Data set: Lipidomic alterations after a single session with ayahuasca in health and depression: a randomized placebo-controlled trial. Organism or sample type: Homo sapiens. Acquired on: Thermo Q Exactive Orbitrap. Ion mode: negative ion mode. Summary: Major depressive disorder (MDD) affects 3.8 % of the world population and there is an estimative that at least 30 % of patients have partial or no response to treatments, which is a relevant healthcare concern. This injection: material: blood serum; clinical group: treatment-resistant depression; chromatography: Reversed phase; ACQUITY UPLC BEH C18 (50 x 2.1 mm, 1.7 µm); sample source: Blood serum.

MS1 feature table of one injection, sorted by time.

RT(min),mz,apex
3.41,345.1553,9.4e4
3.42,314.9803,2.4e5
3.42,222.9764,1.6e5
3.42,188.0105,1.3e5
3.42,216.9146,1.3e5
3.42,317.1604,1.2e5
3.42,168.0302,1.1e5
3.42,279.0391,1.0e5
3.44,255.9486,4.5e5
3.44,379.0036,3.3e5
3.44,264.9460,2.1e5
3.44,217.0171,2.0e5
3.44,189.0073,1.6e5
3.44,246.9941,1.1e5
3.44,494.9402,9.1e4
3.45,394.9812,5.2e5
3.45,174.9924,3.6e5
3.45,314.9156,3.3e5
3.45,538.9981,2.3e5
3.45,517.0034,2.2e5
3.45,157.0355,1.9e5
3.45,336.8936,1.8e5
3.45,396.9817,1.5e5
3.45,188.0051,1.4e5
3.45,345.0344,1.3e5
3.45,344.0384,1.2e5
3.45,442.0196,1.2e5
3.45,414.8723,1.1e5
3.45,230.9345,1.1e5
3.45,274.9621,9.5e4
3.46,318.9950,4.5e5
3.46,360.9766,3.9e5
3.46,373.8974,3.6e5
3.46,203.9827,2.9e5
3.46,176.9809,2.0e5
3.46,224.9927,2.0e5
3.46,330.9469,1.9e5
3.46,347.8780,1.3e5
3.46,125.9001,1.1e5
3.46,194.9816,1.0e5
3.47,216.9919,4.8e5
3.47,256.9458,4.2e5
3.47,361.0112,3.2e5
3.47,476.9843,2.8e5
3.47,216.9888,2.0e5
3.47,392.8925,1.5e5
3.47,523.0203,1.4e5
3.47,380.0049,1.3e5
3.47,476.2779,1.3e5
3.49,218.9991,5.1e5
3.49,365.0314,3.0e5
3.49,408.8696,2.3e5
3.49,302.9989,1.8e5
3.49,395.9824,1.3e5
3.49,157.0505,1.1e5
3.49,490.8730,1.1e5
3.49,315.9156,8.4e4
3.50,346.8785,5.1e5
3.50,336.9515,1.9e5
3.50,385.9703,1.8e5
3.51,360.0165,4.5e5
3.51,343.0368,3.6e5
3.51,344.9987,3.5e5
3.51,532.9813,2.4e5
3.51,412.8949,1.9e5
3.51,276.9312,1.5e5
3.51,428.9148,1.3e5
3.51,125.9000,1.3e5
3.51,201.0334,1.2e5
3.51,478.9834,1.1e5
3.51,178.9782,9.4e4
3.52,441.0176,4.5e5
3.52,216.9943,4.5e5
3.52,469.8852,4.0e5
3.52,375.9955,3.4e5
3.52,400.9980,3.3e5
3.52,188.8975,3.0e5
3.52,204.0264,2.5e5
3.52,289.9085,2.0e5
3.52,614.9842,2.0e5
3.52,201.0158,1.8e5
3.52,221.9993,1.5e5
3.52,412.9373,1.1e5
3.52,501.0262,1.1e5
3.52,468.8365,9.9e4
3.52,316.9124,9.4e4
3.52,206.9804,9.3e4
3.52,116.9209,9.3e4
3.53,269.0130,2.2e5
3.53,217.0891,2.0e5
3.53,442.9794,1.6e5
3.53,568.9478,1.4e5
3.53,599.0068,1.3e5
3.53,412.9501,1.3e5
3.53,274.8795,1.0e5
3.53,188.9718,9.1e4
3.55,330.8925,2.9e5
3.55,216.9154,1.6e5
3.55,159.0148,1.3e5
3.55,186.1136,1.0e5
3.56,328.9588,3.6e5
3.56,203.9907,2.3e5
3.56,424.8560,1.4e5
3.56,301.0105,1.4e5
3.57,194.9556,2.7e5
3.57,141.0114,2.5e5
3.57,216.9847,1.1e5
3.57,114.9362,9.9e4
3.58,493.3385,8.7e4
3.59,365.8885,2.2e5
3.59,236.9530,1.7e5
3.59,431.8352,1.0e5
3.59,178.0954,8.9e4
3.61,201.0159,1.4e5
3.62,217.0126,4.1e5
3.62,211.9313,1.2e5
3.62,293.9454,1.1e5
3.63,451.8750,1.5e5
3.64,141.0232,2.3e5
3.64,547.8626,1.2e5
3.66,256.9193,1.6e5
3.66,412.8738,1.5e5
3.66,367.8855,9.0e4
3.66,165.0192,8.5e4
3.67,217.0137,3.7e5
3.67,363.2026,8.9e4
3.68,303.1815,1.1e5
3.69,161.0455,1.1e5
3.69,550.8396,9.7e4
3.70,287.9114,4.1e5
3.70,140.9716,1.4e5
3.70,331.1396,8.4e4
3.72,334.8966,3.3e5
3.72,494.8278,9.4e4
3.73,113.0608,1.1e5
3.73,274.8795,8.4e4
3.74,141.0615,1.4e5
3.75,290.9059,1.2e5
3.75,229.0446,9.3e4
3.75,334.9927,8.9e4
3.76,543.2976,3.2e5
3.76,348.8754,2.7e5
3.76,270.8985,1.5e5
3.78,201.0156,1.0e5
3.78,163.0400,9.2e4
3.79,237.9504,1.2e5
3.79,188.0050,9.4e4
3.79,294.9425,8.7e4
3.79,131.0350,8.7e4
3.80,141.0220,2.8e5
3.80,433.9549,1.8e5
3.81,217.0902,1.3e5
3.81,537.3466,1.0e5
3.81,235.9208,9.1e4
3.81,149.0607,8.8e4
3.82,146.9598,1.6e5
3.86,173.1043,1.2e5
3.86,444.8636,1.0e5
3.87,318.0364,1.1e5
3.88,429.1982,1.5e5
3.88,129.0194,1.1e5
3.88,171.0200,9.0e4
3.88,491.2447,8.4e4
3.90,190.8945,2.0e5
3.90,397.2442,1.7e5
3.90,393.2676,1.5e5
3.90,419.2392,1.4e5
3.91,315.9272,4.5e5
3.91,366.8858,3.6e5
3.91,209.9341,2.4e5
3.91,442.8665,2.0e5
3.91,495.2248,1.3e5
3.91,248.0799,1.3e5
3.91,323.2205,9.7e4
3.91,171.0663,9.3e4
3.92,141.0111,2.5e5
3.92,332.8837,1.2e5
3.93,364.9280,1.5e5
3.94,169.9359,8.9e4
3.96,359.1710,1.0e5
3.96,169.0169,8.9e4
3.97,122.0329,1.0e5
3.97,352.8570,8.3e4
3.98,217.1081,9.6e4
3.98,117.0557,9.5e4
4.01,300.9120,9.3e4
4.02,216.9943,2.5e5
4.02,141.0110,2.3e5
4.02,146.9601,1.7e5
4.02,435.8608,1.2e5
4.04,141.0121,1.8e5
4.04,396.1459,1.0e5
4.04,145.0869,9.2e4
4.05,125.9000,1.4e5
4.05,271.2280,1.0e5
4.07,141.0226,2.8e5
4.08,217.0138,3.2e5
4.09,216.9162,1.3e5
4.11,376.9437,1.0e5
4.11,472.9165,8.5e4
4.13,141.0614,1.4e5
4.15,221.0666,2.4e5
4.15,146.9601,1.8e5
4.16,259.1186,8.6e4
4.16,249.1496,8.3e4
4.17,512.8384,1.1e5
4.19,141.0110,2.8e5
4.20,146.9598,1.8e5
4.20,376.8914,1.0e5
4.21,217.0201,1.0e5
4.23,572.8043,1.1e5
4.23,406.9360,1.0e5
4.27,217.0136,3.0e5
4.27,410.1622,1.1e5
4.27,512.8383,1.0e5
4.31,257.1029,1.1e5
4.31,117.0557,9.0e4
4.31,345.1553,8.6e4
4.32,331.2642,3.0e5
4.32,216.9943,2.3e5
4.32,327.2539,9.1e4
4.32,301.1655,8.4e4
4.33,687.5419,1.3e5
4.33,449.2761,9.8e4
4.33,496.3130,8.5e4
4.34,419.2832,1.6e5
4.34,455.2137,1.4e5
4.34,445.2554,1.3e5
4.35,349.2359,1.1e5
4.35,223.7984,1.0e5
4.35,173.0454,9.6e4
4.35,520.2808,9.1e4
4.35,222.9764,9.1e4
4.35,231.0873,8.7e4
4.35,401.2179,8.3e4
4.37,439.2375,4.3e5
4.37,278.0006,3.6e5
4.37,423.2600,1.5e5
4.37,249.1496,1.1e5
4.37,452.0725,9.5e4
4.38,130.9922,2.0e5
4.38,136.9360,8.7e4
4.38,178.0954,8.5e4
4.39,418.9129,1.0e5
4.40,307.9930,2.5e5
4.40,186.1135,1.1e5
4.40,219.9990,9.2e4
4.40,146.9181,8.7e4
4.42,125.9001,1.4e5
4.42,358.9513,1.1e5
4.42,241.1807,1.0e5
4.42,357.1919,9.5e4
4.43,494.8277,9.2e4
4.43,452.2778,8.8e4
4.43,169.0170,8.7e4
4.44,217.0129,2.8e5
4.45,188.0353,1.7e5
4.45,111.0200,9.2e4
4.46,217.0887,1.3e5
4.46,412.9502,8.4e4
4.48,141.0220,2.7e5
4.48,141.0112,2.5e5
4.48,146.9600,1.8e5
4.48,230.0280,1.1e5
4.48,225.1133,9.4e4
4.48,175.0975,9.1e4
4.49,140.9724,1.4e5
4.49,243.9530,1.3e5
4.49,118.0411,1.1e5
4.51,300.0807,9.3e4
4.51,169.9359,8.6e4
4.51,334.9927,8.3e4
4.52,141.0226,3.0e5
4.52,217.0140,3.0e5
4.52,141.0263,1.1e5
4.56,146.9601,1.8e5
4.58,572.8048,1.1e5
4.58,165.0408,1.1e5
4.58,256.9580,9.8e4
4.60,141.0110,2.6e5
4.60,216.9888,1.4e5
4.61,146.9600,1.6e5
4.61,356.9768,1.1e5
4.63,286.9508,8.4e4
4.65,271.1189,9.6e4
4.66,146.9708,1.6e5
4.66,413.2907,1.4e5
4.66,216.9159,1.1e5
4.67,206.9804,9.3e4
4.68,141.0244,1.4e5
4.68,141.0626,1.3e5
4.68,381.3373,1.0e5
4.68,145.0982,9.6e4
4.69,216.9888,1.3e5
4.69,132.9234,8.7e4
4.70,141.0110,2.8e5
4.70,217.0897,1.2e5
4.70,155.1077,9.8e4
4.72,216.9181,1.3e5
4.72,375.2748,1.1e5
4.73,125.9000,1.2e5
4.73,194.9399,9.7e4
4.74,307.2641,3.6e5
4.74,217.0133,2.6e5
4.77,216.9943,2.6e5
4.78,308.2678,1.1e5
4.79,147.0133,9.6e4
4.80,217.0889,1.3e5
4.80,602.3464,8.7e4
4.81,818.5841,1.0e5
4.83,146.9599,1.9e5
4.83,526.3146,1.0e5
4.83,127.0764,8.8e4
4.84,300.2625,8.5e4
4.87,217.0135,2.7e5
4.87,147.9629,2.3e5
4.87,597.2180,8.3e4
4.89,842.5906,1.0e5
4.90,188.9718,9.1e4
4.91,301.1654,1.0e5
4.92,141.0114,2.7e5
4.94,141.0246,1.3e5
4.95,217.0129,2.8e5
4.95,626.3466,1.6e5
4.96,257.1395,1.1e5
4.96,213.1135,8.6e4
4.97,146.9605,2.0e5
4.97,332.8838,9.5e4
4.97,451.8752,8.4e4
4.98,424.8561,8.7e4
5.00,339.2902,1.3e5
5.01,136.8630,8.6e4
5.02,407.2651,9.6e4
5.02,145.0870,9.1e4
5.02,229.1079,8.8e4
5.03,217.0136,3.1e5
5.03,406.9361,8.4e4
5.04,141.0108,2.6e5
5.04,300.0810,1.0e5
5.07,817.5797,3.3e5
5.07,142.9097,1.1e5
5.07,298.1564,9.0e4
5.08,183.0047,9.3e4
5.08,597.2172,8.6e4
5.09,218.9632,9.1e4
5.11,329.1605,1.1e5
5.12,245.1031,9.0e4
5.12,231.0873,8.9e4
5.13,216.9943,2.8e5
5.13,578.3463,1.7e5
5.13,165.0408,9.3e4
5.14,141.0111,3.0e5
5.14,146.9600,2.1e5
5.14,209.0043,1.1e5
5.15,146.9609,1.6e5
5.15,552.3307,1.4e5
5.15,323.2205,8.9e4
5.17,401.2180,9.5e4
5.18,197.9631,2.5e5
5.18,411.1615,1.1e5
5.19,217.0116,2.7e5
5.19,295.2641,1.2e5
5.19,471.2622,9.5e4
5.19,297.2801,8.9e4
5.19,418.9131,8.7e4
5.20,523.0207,9.3e4
5.20,224.0232,9.2e4
5.20,423.3840,9.0e4
5.21,375.2751,1.6e5
5.21,125.0432,9.7e4
5.21,624.2360,9.7e4
5.21,183.0330,8.7e4
5.21,259.1553,8.7e4
5.21,300.2626,8.6e4
5.23,141.0629,1.1e5
5.24,365.2463,3.9e5
5.24,375.1661,1.0e5
5.25,465.2795,1.0e5
5.26,217.0140,3.2e5
5.26,216.9185,1.6e5
5.26,187.1340,1.1e5
5.26,478.9850,9.1e4
5.28,140.9722,1.5e5
5.28,227.1291,9.2e4
5.29,125.9001,1.3e5
5.29,364.9282,1.2e5
5.31,369.3012,9.3e4
5.31,274.9622,9.0e4
5.33,141.0614,1.5e5
5.33,547.3113,9.9e4
5.35,375.2934,1.0e5
5.36,199.1339,1.6e5
5.36,169.1234,9.8e4
5.37,255.1238,8.9e4
5.39,457.9985,1.1e5
5.39,313.2383,9.9e4
5.41,297.2800,1.1e5
5.41,213.0156,1.0e5
5.41,343.0369,9.0e4
5.41,415.2332,8.9e4
